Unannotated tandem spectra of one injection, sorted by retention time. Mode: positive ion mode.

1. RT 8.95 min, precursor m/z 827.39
699.19|100;612.05|92;797.35|86;810.33|74;819.24|67;809.04|59;677.40|44;287.25|44;595.44|37;516.09|35

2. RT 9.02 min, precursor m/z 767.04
635.01|100;569.08|14;749.25|12;437.10|11;756.78|9;616.98|9;702.26|9;701.57|9;699.91|8;664.54|7

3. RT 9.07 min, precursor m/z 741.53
654.52|100;691.76|49;660.04|47;463.31|42;543.16|38;633.25|36;537.49|35;438.07|30;494.78|30;597.78|27

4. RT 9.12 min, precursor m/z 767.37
634.97|100;522.03|20;569.25|15;607.00|9;437.06|8;750.03|6;620.04|5;748.20|5;621.04|4;633.80|4

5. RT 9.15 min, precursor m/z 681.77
585.58|100;604.69|56;644.47|50;359.09|46;519.09|44;549.04|43;384.94|40;662.69|38;439.00|33;566.02|33

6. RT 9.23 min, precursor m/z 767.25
635.10|100;436.98|37;569.11|35;521.74|22;606.98|20;552.24|13;619.19|12;750.34|11;222.89|8;682.27|7

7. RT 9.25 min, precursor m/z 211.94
149.03|100;194.81|41;174.78|23;192.90|18;94.70|12;167.01|10;108.94|10;122.88|8;153.77|8;176.17|7

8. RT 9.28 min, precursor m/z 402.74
394.70|100;358.65|42;384.19|31;379.30|28;296.19|22;374.03|18;359.92|18;369.51|17;356.91|14;264.83|12

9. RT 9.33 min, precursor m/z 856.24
643.18|100;709.17|26;496.10|17;692.21|13;610.25|12;396.89|12;593.14|7;681.27|5;575.04|4;690.98|4

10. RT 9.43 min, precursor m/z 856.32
643.22|100;496.02|14;709.27|14;610.22|14;592.92|8;396.85|7;692.15|6;575.13|6;821.28|4;565.06|2

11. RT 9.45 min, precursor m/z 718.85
647.32|100;661.11|90;494.07|73;604.16|73;344.17|46;490.26|45;605.37|41;674.63|38;586.20|33;501.12|31

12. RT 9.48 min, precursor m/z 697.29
679.20|100;479.72|80;666.12|45;294.15|38;382.93|36;412.96|35;349.98|29;608.68|26;551.28|26;618.50|21

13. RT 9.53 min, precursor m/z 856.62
643.17|100;610.15|12;709.11|12;496.12|8;692.14|6;397.04|5;644.17|4;593.33|4;497.05|3;838.50|3

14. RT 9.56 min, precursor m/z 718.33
494.09|100;660.99|80;608.88|75;586.10|50;605.17|47;700.13|45;576.95|41;696.92|39;709.48|35;466.30|31

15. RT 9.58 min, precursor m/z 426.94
271.81|100;194.69|73;417.11|38;408.90|34;338.52|33;362.80|29;309.29|26;154.84|22;166.82|22;320.72|20

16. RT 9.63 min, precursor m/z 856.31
643.20|100;709.10|25;610.25|15;496.05|12;593.03|8;397.02|7;692.16|6;575.02|4;742.28|3;625.35|2

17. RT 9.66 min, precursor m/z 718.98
660.99|100;494.10|97;699.19|93;670.27|78;441.07|71;495.15|60;456.95|57;490.20|50;586.01|45;609.11|44

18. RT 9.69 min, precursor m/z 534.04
325.95|100;212.92|34;418.89|34;210.79|9;182.80|8;490.55|8;325.20|7;460.25|6;390.85|5;519.81|5

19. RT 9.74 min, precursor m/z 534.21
325.98|100;418.98|19;210.77|16;212.96|14;300.97|5;516.15|5;390.94|5;414.51|2;377.66|2;366.93|2

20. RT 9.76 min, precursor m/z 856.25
643.19|100;610.05|22;709.13|13;496.17|10;593.01|7;692.25|7;547.53|4;468.10|4;597.23|3;478.05|3

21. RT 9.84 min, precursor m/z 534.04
325.98|100;212.99|22;419.00|18;210.76|14;524.85|7;390.90|5;502.89|3;400.59|3;531.90|3;484.71|2

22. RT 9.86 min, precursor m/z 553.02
230.05|100;438.35|71;534.87|35;514.71|31;415.11|26;506.42|24;488.88|22;516.99|21;295.54|19;498.68|18

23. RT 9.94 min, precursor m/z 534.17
325.95|100;212.96|38;418.83|30;210.75|28;390.93|7;350.83|4;487.69|4;516.05|4;460.97|3;512.55|3

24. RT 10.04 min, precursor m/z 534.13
325.95|100;213.01|22;419.03|22;210.93|16;403.62|9;210.30|9;417.90|6;390.74|6;493.69|5;480.55|5

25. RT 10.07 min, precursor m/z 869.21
635.13|100;851.22|56;850.22|37;521.91|34;671.17|25;607.39|17;323.83|17;454.98|14;617.08|14;670.45|14

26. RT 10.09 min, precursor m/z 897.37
636.30|100;523.14|41;541.20|40;627.17|34;879.33|33;741.33|28;655.31|27;435.12|26;352.82|25;453.68|25

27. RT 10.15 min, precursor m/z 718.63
660.95|100;609.10|92;494.28|80;699.99|60;245.00|54;592.09|51;379.10|44;671.81|43;637.88|42;668.83|41

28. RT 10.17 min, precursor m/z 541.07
511.31|100;523.25|57;389.69|50;499.04|44;496.14|44;504.16|38;531.03|38;509.81|27;369.23|25;533.05|23

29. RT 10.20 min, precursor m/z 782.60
653.79|100;724.87|72;596.24|51;568.16|39;494.23|36;550.06|34;764.20|33;475.13|32;408.01|30;637.06|29

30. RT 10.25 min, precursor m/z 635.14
617.10|100;313.94|38;426.99|28;419.11|8;408.98|7;488.11|6;354.32|5;589.12|4;511.39|4;278.98|4

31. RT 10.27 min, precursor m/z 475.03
228.94|100;343.96|17;456.95|11;418.16|6;456.22|6;341.90|5;360.07|4;219.77|4;246.73|4;315.72|4

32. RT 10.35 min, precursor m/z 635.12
617.10|100;313.99|41;426.93|13;599.15|7;296.00|7;390.89|7;487.99|5;418.75|4;589.14|3;633.42|3

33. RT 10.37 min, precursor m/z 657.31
556.27|100;639.28|38;595.34|35;613.26|18;657.27|11;449.28|5;459.19|4;336.00|3

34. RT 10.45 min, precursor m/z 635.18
617.13|100;314.01|45;427.09|26;487.94|10;418.97|7;599.02|6;296.06|5;390.80|2

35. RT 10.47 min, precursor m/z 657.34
556.27|100;639.24|51;595.29|43;613.36|20;657.28|12;449.20|7;555.66|5;335.98|4;459.12|3;538.24|3

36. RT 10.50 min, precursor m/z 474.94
228.91|100;456.94|24;359.84|12;343.77|11;451.71|6;325.92|5;246.87|4;352.67|3;471.60|3;328.00|3

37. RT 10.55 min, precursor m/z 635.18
617.14|100;314.04|44;426.98|23;296.00|8;598.98|5;418.92|5;409.09|5;487.99|5;322.08|3;216.87|3

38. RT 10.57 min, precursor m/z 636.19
618.20|100;617.21|83;314.03|43;314.89|26;489.02|17;454.06|16;427.29|12;296.87|11;573.21|10;604.68|10

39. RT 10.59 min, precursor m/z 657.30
556.27|100;639.29|46;595.31|28;613.25|17;657.30|11;538.17|5;449.28|3;459.24|3;336.12|3

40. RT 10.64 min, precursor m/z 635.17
617.14|100;314.01|44;427.05|28;599.01|14;418.95|9;295.90|9;487.87|6;408.78|4;390.99|3;216.96|2

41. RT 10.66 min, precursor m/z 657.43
556.26|100;639.30|54;595.31|29;613.35|18;657.26|17;538.22|6;459.10|6;557.33|6;640.38|5;596.25|4

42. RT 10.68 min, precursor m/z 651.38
542.10|100;634.44|54;462.03|47;576.09|38;442.92|36;268.09|31;307.96|25;437.17|24;410.17|23;460.03|22

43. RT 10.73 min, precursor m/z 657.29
556.29|100;639.26|44;595.33|37;613.32|17;657.40|10;459.10|5;538.14|4;336.04|3;449.24|3

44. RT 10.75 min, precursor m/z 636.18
617.21|100;618.15|43;313.91|32;427.03|17;599.07|12;613.53|9;419.65|8;428.03|7;314.68|7;575.02|6

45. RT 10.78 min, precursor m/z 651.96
629.10|100;537.82|41;510.00|32;542.49|31;442.91|26;585.76|25;634.11|24;529.08|21;423.97|17;607.62|16

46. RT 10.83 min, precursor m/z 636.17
617.16|100;618.22|65;314.03|36;427.09|33;488.04|24;295.90|16;576.79|13;428.00|13;395.96|9;613.62|7

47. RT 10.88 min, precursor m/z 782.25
676.61|100;642.03|89;559.55|64;543.92|55;733.78|52;765.82|50;302.29|41;534.69|41;555.13|39;684.29|30

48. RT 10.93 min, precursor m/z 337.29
315.10|100;306.20|62;294.97|23;321.88|12;259.26|12;330.24|12;292.00|11;315.97|9;302.43|9;313.92|8

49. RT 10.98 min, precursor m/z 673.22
629.18|100;572.22|35;655.13|21;611.18|16;583.02|8;629.98|7;624.98|6;451.96|5;543.09|5;654.08|4

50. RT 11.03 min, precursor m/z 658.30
556.24|100;557.32|90;640.27|74;639.26|69;596.32|35;595.27|30;613.36|20;658.38|18;614.34|14;656.64|12

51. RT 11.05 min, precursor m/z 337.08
306.28|100;315.18|77;321.37|35;259.20|26;286.45|18;291.98|16;294.98|15;250.35|12;314.31|9;330.19|9

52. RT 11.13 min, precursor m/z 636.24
618.20|100;617.18|31;314.03|29;428.09|16;600.27|14;426.98|12;315.07|9;419.89|8;418.77|5;488.23|5

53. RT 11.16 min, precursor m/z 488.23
355.81|100;401.76|67;329.96|62;282.72|53;372.59|50;465.17|45;214.61|44;337.15|41;345.05|41;351.79|39

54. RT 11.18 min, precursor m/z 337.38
315.05|100;306.26|97;315.73|39;286.63|31;258.78|24;321.77|23;291.99|23;281.72|17;329.87|15;265.98|14

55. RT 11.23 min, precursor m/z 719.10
606.07|100;490.81|89;210.77|87;645.73|72;603.14|59;491.46|47;396.90|45;647.14|43;236.01|42;355.60|42

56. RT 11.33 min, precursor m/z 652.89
565.24|100;366.92|88;467.90|70;539.02|62;361.96|34;583.61|33;616.33|31;231.04|30;310.09|29;577.95|26

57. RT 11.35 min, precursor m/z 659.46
615.23|100;540.10|70;558.65|61;557.29|47;625.10|38;642.39|34;597.38|32;659.48|32;641.18|30;612.17|20

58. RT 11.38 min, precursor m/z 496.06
350.96|100;378.88|67;478.03|23;449.95|18;350.20|5;327.96|3;182.88|2

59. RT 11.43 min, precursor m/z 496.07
350.97|100;378.80|76;478.03|37;450.01|23;265.85|5;328.00|5

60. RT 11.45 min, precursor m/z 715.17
599.96|100;325.87|41;470.86|39;652.61|14;670.34|14;697.05|13;441.13|12;659.20|11;473.27|11;442.94|9

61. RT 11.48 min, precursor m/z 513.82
228.96|100;415.10|60;460.48|34;383.04|31;424.16|27;505.11|25;225.56|25;252.26|24;274.12|24;333.71|23

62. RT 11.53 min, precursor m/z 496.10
350.95|100;378.91|80;478.00|29;449.98|18;265.80|6;328.10|2

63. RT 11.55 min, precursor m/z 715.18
599.99|100;325.87|21;472.27|16;577.01|12;496.38|11;470.95|11;571.94|11;650.64|11;671.28|10;351.51|9

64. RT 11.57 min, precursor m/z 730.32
670.73|100;595.92|69;552.82|62;615.57|52;518.23|51;399.83|41;532.09|38;623.25|29;730.48|28;597.81|27

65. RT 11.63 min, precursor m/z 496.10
350.95|100;378.85|86;477.98|29;449.92|14;265.79|3;183.00|2

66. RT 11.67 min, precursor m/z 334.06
216.82|100;305.95|73;188.82|64;258.89|43;170.72|25;198.63|24;287.88|17;215.91|9;146.09|8;275.30|7

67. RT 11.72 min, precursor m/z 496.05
350.95|100;378.89|87;478.00|36;449.98|19;265.77|3;327.97|2;377.94|2

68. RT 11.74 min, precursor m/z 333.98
216.82|100;305.92|60;188.80|53;170.74|28;258.91|26;198.72|20;288.00|11;145.87|8;315.91|6;305.01|5

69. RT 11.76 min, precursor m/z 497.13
350.94|100;378.87|73;478.07|32;352.01|18;379.86|17;449.98|15;479.10|7;265.80|5;451.05|5;327.98|3

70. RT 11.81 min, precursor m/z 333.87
216.85|100;305.95|53;188.84|44;258.84|26;170.72|19;198.58|19;287.92|15;216.19|5;118.09|4;315.85|3

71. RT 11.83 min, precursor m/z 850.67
572.19|100;558.68|91;778.15|85;702.11|76;581.14|73;789.10|60;779.02|60;635.53|52;493.28|51;423.67|51

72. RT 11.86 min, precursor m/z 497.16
350.97|100;378.89|77;478.00|41;352.00|27;379.89|21;449.98|14;479.05|9;450.99|5;265.89|5;182.96|4

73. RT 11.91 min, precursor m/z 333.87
305.90|100;216.89|99;188.82|85;170.74|44;258.84|37;198.73|32;287.87|23;216.23|15;118.12|13;146.03|8

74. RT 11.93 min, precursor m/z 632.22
588.10|100;465.69|93;564.05|85;467.56|50;535.01|42;614.10|34;615.29|34;339.10|28;599.61|21;589.86|21

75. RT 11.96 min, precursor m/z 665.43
593.20|100;647.33|99;602.92|88;532.44|74;600.97|67;629.29|64;632.83|64;505.15|49;555.25|47;447.88|43

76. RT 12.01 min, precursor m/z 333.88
216.79|100;305.92|61;188.83|53;258.88|37;170.77|21;198.72|16;287.87|8;118.07|5;146.10|5;316.01|4

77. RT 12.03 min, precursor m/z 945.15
641.17|100;925.72|76;716.37|72;726.06|64;926.78|56;928.19|52;643.23|40;783.26|35;613.01|32;900.37|27

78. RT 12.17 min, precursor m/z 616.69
449.03|100;599.22|70;575.74|58;588.14|44;469.65|43;572.15|42;544.04|29;296.00|27;403.23|25;571.17|24

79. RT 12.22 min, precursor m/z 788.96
612.30|100;531.91|90;429.04|50;414.99|43;644.48|42;753.40|39;689.43|36;416.31|31;654.91|30;656.20|28

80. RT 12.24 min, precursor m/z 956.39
794.44|100;787.63|76;381.18|51;843.28|49;609.99|49;748.58|48;526.17|40;883.36|38;907.03|37;736.90|34

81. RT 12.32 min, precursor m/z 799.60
782.44|100;724.12|89;709.72|88;612.58|85;571.12|78;623.76|73;461.05|73;684.28|61;781.63|58;665.39|51

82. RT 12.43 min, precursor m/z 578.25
432.28|100;258.53|82;461.65|81;445.67|77;532.26|70;570.46|68;401.96|67;448.22|67;266.88|61;392.14|50

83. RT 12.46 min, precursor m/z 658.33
503.63|100;640.15|94;596.24|83;556.37|57;399.98|48;613.07|39;324.86|34;626.42|31;571.24|25;547.93|23

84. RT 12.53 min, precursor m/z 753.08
636.02|100;472.22|61;734.79|45;506.69|40;471.53|36;607.52|34;354.84|29;263.27|21;454.04|21;708.91|15

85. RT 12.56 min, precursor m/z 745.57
701.10|100;521.47|52;655.70|48;582.25|35;292.44|32;723.54|29;606.05|29;630.05|29;708.97|26;700.06|25

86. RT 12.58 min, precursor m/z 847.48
768.64|100;574.06|62;680.74|50;619.35|45;782.43|44;435.24|43;815.20|40;585.87|38;715.28|36;774.73|29

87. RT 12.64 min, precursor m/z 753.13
636.22|100;472.11|60;507.14|24;354.97|21;735.08|18;716.56|14;264.08|11;454.34|10;420.94|9;627.28|9

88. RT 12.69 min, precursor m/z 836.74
671.30|100;770.41|95;791.69|83;790.66|64;775.09|61;676.03|58;454.10|57;608.35|56;817.99|54;362.80|52

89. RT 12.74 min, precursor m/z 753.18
636.16|100;472.06|76;735.18|42;618.99|11;454.05|10;706.85|9;506.95|9;638.07|8;355.14|8;579.17|7

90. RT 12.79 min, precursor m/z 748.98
731.06|100;600.25|64;407.08|52;716.42|47;547.52|47;705.46|42;502.18|34;518.15|32;601.18|32;453.90|31

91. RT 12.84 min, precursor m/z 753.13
636.07|100;355.01|71;472.08|57;738.25|27;734.97|22;733.99|16;431.89|13;615.52|10;717.05|10;606.36|10

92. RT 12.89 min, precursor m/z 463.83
417.08|100;398.63|75;374.94|59;445.11|58;267.96|50;408.70|46;434.82|41;391.30|41;365.09|34;449.27|34

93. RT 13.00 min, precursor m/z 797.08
551.81|100;577.70|62;568.26|60;668.27|54;753.29|46;570.85|46;644.29|38;513.42|36;732.27|32;354.70|31

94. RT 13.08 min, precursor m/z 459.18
343.88|100;315.90|98;196.71|12;370.96|11;343.23|10;441.13|5;332.68|5;298.02|4;264.90|4;360.21|3

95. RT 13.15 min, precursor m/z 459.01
343.86|100;315.80|90;196.74|14;343.03|7;357.10|6;393.08|5;215.93|4;441.04|4;359.70|4;371.78|3

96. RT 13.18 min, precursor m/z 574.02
498.31|100;556.09|94;416.24|85;512.69|80;466.07|79;500.64|68;487.17|66;379.08|62;352.92|59;538.93|58

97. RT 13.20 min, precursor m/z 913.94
895.72|100;803.65|61;759.90|51;738.01|51;683.74|44;864.00|44;763.98|42;869.51|38;867.08|36;766.41|36

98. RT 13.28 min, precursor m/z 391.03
149.02|100;278.75|61;166.76|58;260.57|14;369.45|8;111.97|6;373.46|5;345.01|5;332.43|5;285.66|4

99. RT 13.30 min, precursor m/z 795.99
436.69|100;634.88|78;783.21|76;749.20|71;729.24|68;552.27|60;688.67|55;778.43|50;497.29|44;665.22|43

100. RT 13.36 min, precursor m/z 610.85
510.09|100;565.87|96;501.32|76;575.17|66;548.54|42;567.67|34;593.11|30;492.60|29;552.14|24;581.05|19

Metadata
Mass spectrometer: LCQ Advantage
Treatment: taurolithocholic acid (TLCA)
Run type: medium control
Project: Biofilm inhibitor taurolithocholic acid alters colony morphology, specialized metabolism, and virulence of Pseudomonas aeruginosa
